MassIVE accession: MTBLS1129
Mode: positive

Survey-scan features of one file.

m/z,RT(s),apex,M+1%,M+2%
438.194,325,6.5e3,18,-
229.139,325,4.6e3,-,-
144.981,325,6.1e3,-,-
268.261,325,9.6e3,15,-
215.092,325,6.2e3,-,-
429.368,326,2.9e4,20,-
346.199,326,2.1e4,17,-
159.077,327,1.2e4,-,-
459.636,327,8.0e3,-,-
325.139,327,1.2e4,-,-
307.127,327,1.1e4,18,-
482.323,327,8.8e3,32,-
521.215,327,6.8e3,-,-
475.444,327,4.4e3,-,-
492.309,328,6.5e3,32,-
288.200,328,3.6e4,16,6
301.131,328,6.1e3,-,-
168.029,328,5.8e3,-,-
370.295,328,7.5e3,-,-
395.327,328,4.6e3,-,-
337.230,329,6.1e3,21,-
337.237,329,6.3e3,-,-
627.537,329,4.6e3,-,-
468.308,330,1.8e4,22,-
293.208,330,7.4e3,23,-
236.999,330,5.5e3,-,-
457.230,330,6.4e3,24,-
88.951,331,2.7e4,-,-
402.247,331,2.6e4,-,-
316.053,331,1.4e4,-,-
188.917,331,1.4e4,-,-
318.875,331,1.3e4,-,-
100.110,331,4.9e3,-,-
229.142,331,4.8e3,-,-
539.210,331,1.3e4,23,-
61.008,331,9.3e3,-,-
300.289,331,8.2e3,24,-
340.284,331,4.8e3,-,-
258.278,331,5.3e3,-,-
225.911,331,4.5e3,-,-
